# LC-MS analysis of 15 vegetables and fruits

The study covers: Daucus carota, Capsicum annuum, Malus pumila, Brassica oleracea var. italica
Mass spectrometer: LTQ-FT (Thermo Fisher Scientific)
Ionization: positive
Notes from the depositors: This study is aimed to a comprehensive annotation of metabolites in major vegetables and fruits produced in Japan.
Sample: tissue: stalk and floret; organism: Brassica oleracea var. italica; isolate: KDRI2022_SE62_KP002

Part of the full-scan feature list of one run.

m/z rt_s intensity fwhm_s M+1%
325.255 5504 1.2e4 195 -
846.072 5504 8.1e3 27 -
623.326 5508 2.4e4 21 -
585.364 5508 2.0e4 21 -
686.447 5508 1.6e4 31 -
376.288 5508 1.6e4 35 -
489.354 5508 1.5e4 21 -
607.343 5508 1.4e4 21 -
736.601 5508 7.4e3 35 -
327.231 5508 7.3e3 21 -
618.425 5519 3.0e4 24 -
680.479 5519 1.4e4 179 -
391.284 5519 8.6e3 139 -
343.266 5525 1.9e4 175 -
300.290 5525 1.8e4 31 -
613.844 5525 1.6e4 64 -
282.279 5529 6.0e4 34 24
341.250 5529 3.1e4 266 22
425.289 5529 2.2e4 81 41
512.274 5529 9.2e3 124 -
494.324 5533 3.1e4 37 31
568.385 5533 9.7e3 22 -
533.347 5533 9.4e3 13 -
686.293 5533 8.2e3 37 -
389.111 5533 7.1e3 20 -
364.284 5536 4.7e4 21 -
634.411 5536 1.6e4 32 47
385.306 5536 1.2e4 23 -
277.216 5536 9.4e3 26 -
371.100 5536 7.4e3 32 -
852.357 5539 7.1e3 75 -
900.537 5542 1.5e4 45 -
695.505 5546 8.5e3 25 -
353.269 5551 6.7e4 25 21
335.258 5551 4.2e4 25 -
536.266 5551 3.3e4 22 37
522.249 5551 2.6e4 22 -
505.222 5551 2.5e4 22 52
317.248 5551 1.3e4 22 -
441.973 5551 8.7e3 33 -
1381.101 5551 8.4e3 54 -
396.293 5556 1.1e4 18 -
901.544 5556 8.9e3 29 -
1073.310 5560 1.2e4 28 -
719.297 5560 8.4e3 29 -
530.335 5564 3.0e4 28 -
261.221 5564 1.0e4 21 -
617.422 5567 9.4e3 27 -
371.291 5567 7.3e3 15 -
664.460 5570 1.3e4 114 -
361.221 5570 9.2e3 20 -
964.820 5575 1.5e4 50 -
851.347 5575 1.4e4 161 56
719.289 5575 9.4e3 55 -
441.985 5575 8.8e3 26 -
687.302 5584 4.4e4 21 36
566.398 5587 2.4e4 34 -
810.493 5587 8.5e3 37 -
842.559 5590 7.5e3 20 -
657.329 5596 1.9e4 183 -
354.319 5596 1.7e4 391 33
623.319 5599 7.5e4 23 33
607.345 5599 6.3e4 23 36
423.311 5599 5.8e4 23 27
616.403 5599 1.8e4 41 -
307.226 5599 1.2e4 23 -
750.202 5603 2.0e4 42 -
357.299 5603 1.1e4 20 -
654.592 5603 6.9e3 34 -
536.377 5609 1.7e4 35 -
737.407 5609 1.0e4 23 -
407.222 5609 7.6e3 38 -
441.975 5614 8.8e3 26 -
1086.340 5617 8.4e3 27 -
350.270 5617 8.0e3 19 -
335.258 5622 1.2e4 32 -
1072.315 5626 1.4e4 126 104
401.290 5626 9.7e3 25 -
585.325 5626 7.7e3 61 -
967.413 5633 1.2e4 46 -
540.391 5633 1.1e4 26 -
698.211 5633 8.2e3 38 -
494.324 5638 8.5e4 35 29
624.388 5638 8.2e4 34 36
942.569 5638 1.5e4 30 -
505.355 5638 1.2e4 46 -
623.249 5638 1.2e4 21 -
391.282 5638 9.7e3 19 -
645.585 5638 9.5e3 83 -
567.309 5638 9.5e3 42 -
1075.307 5638 9.1e3 48 -
632.446 5642 1.1e4 37 -
708.524 5642 9.8e3 33 -
643.587 5646 5.3e4 134 -
614.738 5646 3.4e4 84 -
843.095 5646 2.7e4 204 -
251.200 5646 2.6e4 26 -
639.556 5646 2.6e4 236 51
653.586 5646 1.9e4 57 53
617.422 5646 1.8e4 34 -
674.483 5646 1.6e4 41 -
545.344 5646 1.4e4 71 -
600.332 5650 6.2e4 93 43
663.453 5650 2.4e4 184 -
812.513 5650 2.1e4 32 -
635.430 5650 2.1e4 41 -
699.214 5650 1.2e4 46 -
833.443 5650 1.1e4 37 -
618.426 5655 3.2e4 32 -
1017.685 5655 1.7e4 54 -
549.313 5655 1.5e4 70 60
550.319 5655 1.5e4 75 -
613.689 5655 1.3e4 214 -
522.224 5655 7.5e3 83 -
641.297 5660 6.7e4 20 44
560.311 5660 5.8e4 65 31
740.460 5660 3.1e4 20 -
510.355 5660 2.7e4 60 26
309.155 5660 8.4e3 27 -
664.468 5664 1.1e4 61 -
810.486 5664 1.1e4 50 -
522.247 5664 1.1e4 66 -
667.177 5664 8.2e3 102 -
190.050 5670 1.3e4 32 -
680.489 5670 1.2e4 41 -
1070.664 5670 8.5e3 47 -
501.378 5674 3.0e4 28 -
522.289 5674 2.8e4 82 27
440.243 5674 9.5e3 38 -
402.241 5679 7.4e3 55 -
809.982 5683 1.5e4 41 -
846.064 5683 9.1e3 52 -
668.174 5683 8.7e3 56 -
970.621 5688 1.4e4 101 -
338.338 5688 7.5e3 41 -
740.459 5693 3.3e4 24 -
482.324 5693 2.4e4 41 -
653.512 5693 1.3e4 25 -
1074.302 5698 1.5e4 161 -
550.327 5698 1.1e4 38 -
578.369 5703 6.2e4 24 -
544.337 5703 3.5e4 83 27
599.299 5703 1.5e4 19 -
834.640 5707 1.1e5 89 49
770.464 5707 3.2e4 32 -
613.838 5707 2.3e4 33 -
380.228 5707 2.2e4 37 -
967.427 5707 1.9e4 41 -
431.257 5707 8.1e3 61 -
261.221 5712 1.2e5 28 21
661.522 5712 1.1e5 28 47
675.747 5712 3.6e4 228 -
673.220 5712 3.5e4 93 -
750.202 5712 3.2e4 201 -
770.456 5712 2.9e4 33 -
279.232 5712 2.7e4 48 -
657.333 5712 2.2e4 109 -
671.962 5712 2.1e4 243 -
725.516 5712 1.9e4 24 -
449.267 5712 1.9e4 170 -
964.824 5712 1.7e4 296 -
986.602 5712 1.6e4 28 -
409.233 5712 1.3e4 52 -
695.501 5712 1.1e4 71 -
810.495 5712 1.0e4 51 -
599.410 5712 8.6e3 33 -
505.315 5716 6.3e4 24 41
349.273 5716 3.4e4 32 -
617.425 5716 1.6e4 32 -
984.641 5716 1.1e4 32 -
698.223 5721 1.5e4 114 -
617.418 5726 1.5e4 119 -
601.420 5726 8.8e3 61 -
715.415 5731 1.0e4 23 -
663.453 5735 1.9e4 44 36
1074.317 5735 1.9e4 50 -
596.432 5735 1.4e4 13 -
391.284 5735 8.7e3 55 -
283.263 5739 1.8e4 63 -
298.274 5739 9.8e3 20 -
297.206 5739 8.3e3 20 -
707.375 5744 4.1e4 53 51
691.402 5744 3.2e4 48 33
383.260 5744 3.1e4 23 33
651.412 5744 2.3e4 53 -
633.399 5744 2.1e4 24 -
450.270 5744 1.1e4 184 -
641.447 5744 8.3e3 57 -
613.174 5744 7.5e3 35 -
599.400 5744 7.1e3 27 -
371.103 5748 7.8e3 35 -
279.196 5748 7.2e3 31 -
826.518 5751 4.1e4 26 44
680.481 5755 1.0e4 108 -
501.379 5758 3.7e4 22 39
618.425 5758 2.2e4 40 -
536.416 5758 1.6e4 22 -
645.591 5758 8.7e3 39 -
512.277 5758 7.5e3 26 -
482.324 5762 1.4e4 36 -
